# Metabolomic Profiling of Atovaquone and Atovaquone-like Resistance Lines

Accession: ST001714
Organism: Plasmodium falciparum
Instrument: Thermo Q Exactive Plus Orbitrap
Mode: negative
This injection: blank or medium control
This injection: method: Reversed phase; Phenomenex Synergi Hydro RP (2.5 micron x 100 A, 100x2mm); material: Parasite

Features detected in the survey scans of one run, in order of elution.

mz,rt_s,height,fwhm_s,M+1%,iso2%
584.538,1188,8.0e4,7,-,-
550.386,1188,7.8e4,6,-,-
640.350,1188,6.7e4,6,-,-
350.282,1188,5.8e4,5,-,-
546.428,1189,2.1e5,5,36,-
356.281,1189,1.5e5,7,24,-
250.181,1189,9.7e4,11,-,-
359.211,1189,7.5e4,6,-,-
405.253,1189,5.9e4,12,-,-
556.306,1189,1.8e5,6,34,-
460.332,1189,9.3e4,7,-,-
403.261,1189,6.7e4,12,-,-
484.376,1190,4.0e5,6,26,-
297.219,1190,3.7e5,8,17,-
332.245,1190,3.5e5,7,16,-
441.297,1190,2.9e5,6,22,-
494.397,1190,1.3e5,7,32,-
424.355,1190,1.2e5,7,27,-
631.481,1190,6.9e4,5,-,-
677.418,1190,6.6e4,4,-,-
561.438,1190,5.9e4,9,-,-
651.507,1190,5.7e4,6,-,-
326.209,1191,8.4e4,5,-,-
451.282,1191,7.9e4,39,-,-
562.423,1191,6.2e4,9,-,-
299.190,1191,3.7e5,6,15,33
391.261,1191,9.7e4,14,-,-
371.234,1191,8.2e4,6,-,-
395.165,1191,6.1e4,4,-,-
673.528,1192,1.6e5,4,47,-
489.213,1192,1.3e5,8,-,-
250.145,1192,1.9e5,9,-,-
474.370,1192,9.9e4,7,-,-
426.342,1192,9.8e4,8,-,-
515.332,1192,9.7e4,6,-,-
334.180,1192,6.5e4,6,-,-
316.908,1193,3.7e5,5,-,-
464.851,1193,3.6e5,6,11,104
476.356,1193,3.2e5,8,-,-
558.829,1193,3.1e5,6,15,-
491.870,1193,2.7e5,6,-,-
441.370,1193,2.6e5,6,27,-
320.902,1193,2.4e5,5,-,-
502.893,1193,2.1e5,5,-,-
493.866,1193,2.0e5,6,-,-
564.819,1193,1.9e5,6,19,26
462.854,1193,1.6e5,6,-,-
508.884,1193,1.5e5,5,-,-
474.879,1193,1.5e5,6,-,-
489.873,1193,1.4e5,6,-,-
254.249,1193,1.2e5,6,-,-
476.876,1193,1.2e5,5,-,-
516.926,1193,1.1e5,5,-,-
803.207,1193,1.1e5,4,36,-
322.203,1193,1.1e5,13,-,-
548.444,1193,8.9e4,5,-,-
472.883,1193,8.6e4,5,-,-
280.931,1193,8.4e4,5,-,-
282.928,1193,8.2e4,6,-,-
525.427,1193,7.4e4,19,-,-
283.192,1193,6.7e4,34,-,-
654.029,1193,6.6e4,5,-,-
470.842,1193,6.2e4,5,-,-
262.181,1193,6.0e4,19,-,-
705.591,1193,5.8e4,3,-,-
504.890,1193,4.1e5,5,13,86
468.845,1193,1.9e5,6,-,-
801.210,1193,1.4e5,5,-,-
670.538,1193,9.7e4,5,-,-
658.023,1193,9.4e4,6,-,-
518.923,1193,8.8e4,5,-,-
301.205,1193,5.8e4,4,-,-
495.863,1194,8.0e4,6,-,-
799.213,1194,7.4e4,4,-,-
277.145,1195,3.5e5,5,18,-
427.282,1195,2.5e5,12,23,-
395.256,1195,2.2e5,6,23,-
453.332,1195,2.0e5,15,21,-
671.570,1195,1.4e5,6,34,-
656.026,1195,1.1e5,6,-,-
785.533,1195,1.0e5,12,-,-
373.263,1195,1.0e5,7,-,-
859.340,1195,6.8e4,6,-,-
258.198,1195,6.4e4,6,-,-
328.213,1195,4.1e5,6,20,-
334.287,1195,3.1e5,8,22,-
335.271,1195,3.0e5,11,22,-
654.543,1195,2.2e5,5,36,-
279.208,1195,1.9e5,11,-,-
328.250,1195,1.7e5,17,-,-
370.263,1195,1.6e5,5,-,-
318.184,1195,1.4e5,7,-,-
370.344,1195,1.3e5,6,-,-
372.260,1195,7.8e4,9,-,-
390.248,1195,7.6e4,6,-,-
380.292,1195,6.9e4,9,-,-
469.238,1195,6.6e4,6,-,-
320.307,1195,6.4e4,5,-,-
509.360,1196,1.4e5,12,27,-
384.276,1196,6.9e4,33,-,-
335.211,1196,3.0e5,8,16,27
484.449,1196,7.3e4,8,-,-
298.239,1197,1.3e5,8,-,-
351.302,1197,1.2e5,7,-,-
493.329,1197,6.8e4,42,-,-
255.197,1197,6.5e4,20,-,-
463.318,1198,2.3e5,8,26,-
526.386,1198,1.1e5,10,34,-
372.287,1198,8.0e4,7,-,-
257.176,1198,7.2e4,8,-,-
334.216,1198,6.1e4,9,-,-
313.079,1198,2.9e5,6,-,-
938.935,1198,1.3e5,6,-,-
535.248,1199,7.9e4,6,-,-
365.281,1199,3.4e5,8,22,-
288.218,1199,3.1e5,7,14,-
457.365,1199,1.7e5,13,30,-
401.258,1199,1.4e5,7,-,-
469.465,1199,1.2e5,6,-,-
446.969,1199,1.1e5,6,-,-
525.391,1199,7.8e4,9,-,-
336.255,1199,7.6e4,62,-,-
521.976,1199,6.7e4,4,-,-
444.333,1199,5.8e4,9,-,-
264.197,1200,4.2e5,9,17,-
479.386,1200,3.8e5,9,30,-
413.197,1200,2.1e5,15,27,-
320.200,1200,2.1e5,11,17,33
332.223,1200,1.8e5,6,25,-
301.250,1200,1.6e5,6,-,-
263.165,1200,1.5e5,6,-,-
592.433,1200,1.3e5,6,37,-
350.217,1200,8.7e4,6,-,-
407.292,1200,7.9e4,47,-,-
455.277,1200,6.5e4,7,-,-
292.192,1200,3.8e5,5,21,-
511.375,1200,2.2e5,9,25,-
656.559,1200,2.1e5,9,38,-
294.208,1200,1.3e5,8,-,-
377.294,1200,1.1e5,15,-,-
335.234,1200,1.1e5,7,-,-
341.318,1200,1.1e5,14,-,-
269.212,1200,9.6e4,8,-,-
737.617,1200,9.4e4,6,47,-
432.349,1200,7.2e4,12,-,-
368.154,1200,6.3e4,29,-,-
515.407,1200,6.2e4,19,-,-
433.346,1201,2.9e5,12,23,11
451.318,1201,2.0e5,13,26,-
411.323,1201,1.4e5,18,-,-
323.271,1201,9.1e4,6,-,-
424.344,1201,8.1e4,8,-,-
277.164,1201,7.3e4,6,-,-
403.297,1201,6.2e4,22,-,-
467.313,1201,5.9e4,74,-,-
723.602,1201,5.8e4,8,-,-
310.239,1202,3.6e5,6,19,-
296.223,1202,2.8e5,12,19,-
329.281,1202,1.9e5,12,-,-
338.271,1202,1.6e5,6,26,-
542.454,1202,9.2e4,11,-,-
453.298,1202,2.5e5,7,26,-
430.329,1202,1.1e5,13,-,-
523.375,1202,6.0e4,11,-,-
484.376,1203,2.4e5,6,23,-
424.355,1203,1.3e5,6,-,-
253.142,1203,9.0e4,8,-,-
460.332,1203,7.2e4,6,-,-
482.360,1203,6.9e4,10,-,-
379.333,1203,6.6e4,10,-,-
429.370,1203,2.2e5,11,27,-
314.234,1203,1.9e5,7,-,-
281.224,1203,1.6e5,8,-,-
405.276,1203,1.4e5,25,-,-
380.245,1203,1.2e5,8,-,-
330.265,1203,1.2e5,7,33,-
387.243,1203,1.2e5,15,-,-
508.412,1203,1.1e5,7,-,-
556.306,1203,8.7e4,8,-,-
464.302,1203,7.0e4,6,-,-
308.148,1203,6.6e4,50,-,-
405.253,1204,1.2e5,7,-,-
453.370,1204,1.1e5,8,27,-
578.418,1204,7.5e4,12,-,-
386.303,1204,7.4e4,10,-,-
426.359,1204,7.4e4,6,-,-
420.324,1204,6.0e4,15,-,-
484.412,1205,3.5e5,8,31,-
429.297,1205,2.7e5,15,28,-
638.549,1205,1.2e5,6,48,-
497.396,1205,1.0e5,13,-,-
424.391,1205,8.1e4,7,-,-
361.250,1205,1.9e5,6,23,-
494.397,1205,1.6e5,8,29,-
465.370,1205,1.1e5,7,-,-
400.326,1205,9.9e4,12,-,-
596.428,1205,6.5e4,15,-,-
475.234,1205,5.8e4,8,-,-
415.354,1206,4.2e5,7,26,-
435.287,1206,3.5e5,9,23,-
302.190,1206,2.2e5,6,17,32
493.365,1206,1.7e5,6,30,-
345.232,1206,8.9e4,5,-,-
469.402,1206,6.2e4,27,-,-
309.255,1206,2.2e5,6,19,-
449.303,1206,1.7e5,16,28,-
660.551,1206,7.9e4,7,-,-
311.271,1206,6.9e4,11,-,-
352.213,1206,6.3e4,6,-,-
255.208,1207,1.5e5,12,-,-
413.104,1207,3.7e5,5,23,-
381.276,1207,3.2e5,7,23,-
441.297,1207,2.4e5,8,24,-
341.281,1207,1.5e5,12,18,-
377.258,1207,1.1e5,6,-,-
285.207,1207,1.1e5,6,-,-
322.239,1207,1.0e5,16,-,-
467.244,1207,1.0e5,7,32,-
473.125,1207,9.5e4,5,-,-
481.329,1207,9.1e4,54,-,-
541.295,1207,8.1e4,6,-,-
616.545,1207,7.8e4,8,-,-
257.176,1207,7.5e4,6,-,-
347.271,1207,7.2e4,8,-,-
443.313,1207,7.1e4,45,-,-
445.321,1207,5.9e4,7,-,-
485.233,1209,4.1e5,6,25,-
456.426,1209,2.2e5,14,-,-
416.277,1209,2.0e5,7,17,-
580.434,1209,1.9e5,8,33,-
444.308,1209,1.8e5,8,22,-
441.334,1209,1.7e5,11,28,-
537.427,1209,9.8e4,8,-,-
449.339,1209,7.4e4,21,-,-
461.303,1209,6.9e4,15,-,-
257.212,1209,6.4e4,10,-,-
376.232,1209,1.7e5,6,-,-
582.449,1209,1.2e5,14,36,-
305.176,1209,1.1e5,6,-,-
988.931,1209,1.0e5,6,-,-
375.236,1209,8.6e4,6,-,-
384.287,1209,7.4e4,9,-,-
420.264,1209,7.1e4,8,-,-
438.359,1210,2.8e5,11,26,-
418.293,1210,2.3e5,6,-,-
494.464,1210,1.1e5,6,-,-
471.967,1210,1.0e5,6,-,-
619.437,1210,9.5e4,4,-,-
487.248,1210,3.2e5,6,27,-
340.250,1210,3.2e5,8,19,-
621.452,1210,6.7e4,4,-,-
457.402,1211,2.0e5,18,28,-
529.347,1211,8.7e4,7,-,-
546.974,1211,5.8e4,5,-,-
371.256,1212,2.4e5,11,22,-
443.386,1212,2.0e5,7,26,-
517.439,1212,8.9e4,13,-,-
375.266,1212,4.1e5,6,25,-
288.218,1212,3.2e5,9,17,-
408.276,1212,1.3e5,7,26,-
561.446,1212,1.3e5,12,-,-
318.185,1212,7.2e4,5,-,-
394.243,1212,6.5e4,7,-,-
560.451,1212,6.3e4,14,-,-
339.266,1213,2.4e5,7,23,-
466.365,1213,1.5e5,7,27,-
262.181,1213,1.1e5,7,-,-
556.470,1213,7.9e4,13,35,-
348.276,1213,6.8e4,7,-,-
612.569,1213,6.8e4,11,44,-
297.153,1214,1.9e5,8,-,-
437.339,1215,3.4e5,8,26,-
465.297,1215,1.3e5,7,25,-
320.223,1215,1.2e5,12,-,-
335.211,1215,9.9e4,12,-,-
800.982,1215,6.2e4,5,-,-
408.259,1216,1.8e5,5,-,-
407.263,1216,8.0e4,6,-,-
465.334,1218,1.9e5,26,29,-
405.314,1218,1.7e5,16,19,-
701.606,1218,7.4e4,10,45,-
400.307,1218,5.9e4,12,-,-
269.212,1219,3.4e5,7,18,-
340.213,1219,3.4e5,7,21,-
397.308,1219,2.3e5,8,-,-
445.354,1219,1.9e5,20,-,-
423.287,1219,1.3e5,17,25,-
298.239,1219,1.2e5,7,-,-
462.305,1219,1.0e5,5,-,-
523.376,1219,9.6e4,7,-,-
280.192,1219,2.6e5,7,18,-
254.249,1219,2.4e5,6,16,-
419.292,1219,2.0e5,10,25,-
463.301,1219,1.6e5,6,23,-
433.308,1219,1.0e5,10,33,-
366.265,1219,9.6e4,15,-,-
630.560,1219,8.0e4,8,36,-
378.229,1219,7.2e4,7,-,-
265.229,1220,7.5e4,7,-,-
414.298,1220,8.4e4,14,-,-
531.363,1220,7.6e4,7,-,-
447.323,1221,1.7e5,7,35,-
518.960,1222,2.2e5,6,-,-
372.276,1222,7.2e4,20,-,-
584.454,1222,6.8e4,21,40,-
519.462,1222,6.2e4,6,-,-
283.264,1222,3.3e5,21,20,-
481.401,1222,1.9e5,11,35,-
403.307,1222,1.8e5,19,-,-
373.271,1222,1.3e5,20,21,-
399.360,1223,8.6e4,9,30,-
549.264,1223,6.9e4,7,27,-
477.334,1224,1.6e5,14,31,-
326.271,1224,8.0e4,14,-,-
401.258,1226,2.2e5,5,22,29
389.283,1226,1.4e5,5,39,-
497.233,1226,9.5e4,5,-,-
592.434,1226,9.4e4,6,39,-
316.250,1226,7.5e4,7,-,-
354.313,1226,7.1e4,6,-,-
428.277,1226,5.9e4,7,-,-
421.307,1226,2.3e5,9,25,-
745.504,1226,1.3e5,120,-,-
414.335,1226,1.1e5,7,-,-
427.281,1227,3.3e5,8,23,-
256.192,1227,7.0e4,7,-,-
487.376,1227,7.0e4,35,-,-
393.313,1227,5.7e4,18,-,-
252.161,1228,7.6e4,7,-,-
676.164,1228,5.7e4,17,51,-
328.250,1229,2.5e5,7,24,-
498.428,1229,1.6e5,25,32,-
447.361,1229,5.8e4,7,-,-
271.228,1229,2.7e5,8,17,-
361.263,1229,2.5e5,6,21,30
279.164,1229,1.8e5,5,-,-
582.449,1229,8.3e4,8,33,-
391.274,1230,3.8e5,6,22,29
413.339,1230,2.0e5,7,26,-
412.271,1230,1.4e5,7,25,-
418.293,1230,1.4e5,7,-,-
487.249,1230,1.3e5,7,26,-
443.349,1230,1.1e5,8,23,-
382.297,1230,9.1e4,8,-,-
386.292,1231,4.0e5,6,24,-
378.338,1232,6.6e4,8,-,-
375.249,1232,6.5e4,9,-,-
471.381,1232,3.2e5,8,28,-
441.334,1232,3.0e5,9,-,-
331.241,1232,7.0e4,10,-,-
447.336,1233,6.9e4,8,-,-
339.302,1234,1.1e5,14,21,-
379.297,1234,7.8e4,14,24,-
543.959,1234,7.3e4,6,-,-
414.287,1234,6.8e4,10,-,-
485.360,1234,6.7e4,28,-,-
536.407,1234,5.9e4,29,-,-
442.337,1234,8.1e4,9,-,-
353.201,1235,2.7e5,5,16,-
473.396,1235,2.1e5,17,26,-
361.271,1235,1.1e5,11,18,-
365.282,1236,3.5e5,6,22,-
451.355,1236,2.3e5,7,27,-
466.366,1236,1.2e5,6,25,-
467.349,1237,1.9e5,24,-,-
411.324,1237,1.3e5,12,28,-
470.360,1237,6.2e4,16,-,-
293.187,1237,2.6e5,5,16,-
411.360,1237,6.7e4,28,26,-
485.279,1237,6.1e4,5,-,-
581.254,1237,6.1e4,6,36,-
399.360,1238,3.0e5,22,24,-
258.208,1238,3.0e5,7,16,-
407.269,1238,9.5e4,7,-,-
364.233,1239,8.5e4,6,-,-
413.376,1239,4.1e5,10,27,-
453.296,1239,1.1e5,9,22,-
432.313,1239,9.5e4,7,-,-
743.592,1239,9.4e4,4,42,-
598.444,1239,7.8e4,8,34,-
481.401,1240,2.7e5,7,30,-
334.239,1240,2.2e5,6,20,-
359.256,1240,2.2e5,6,-,-
397.227,1240,1.4e5,5,17,-
519.399,1240,9.7e4,8,23,-
475.262,1240,1.2e5,5,39,-
455.350,1240,9.3e4,29,-,-
456.345,1241,6.5e4,8,-,-
421.381,1242,2.7e5,16,-,-
390.248,1242,2.6e5,6,17,17
389.252,1242,1.3e5,6,-,-
367.297,1242,1.2e5,8,22,-
510.428,1242,1.1e5,13,32,-
376.322,1242,1.0e5,7,26,-
421.227,1242,7.7e4,5,-,-
346.241,1242,6.1e4,5,-,-
353.318,1242,6.1e4,8,-,-
407.329,1243,1.4e5,20,28,-
441.253,1243,6.2e4,5,-,-
357.276,1244,2.5e5,8,-,-
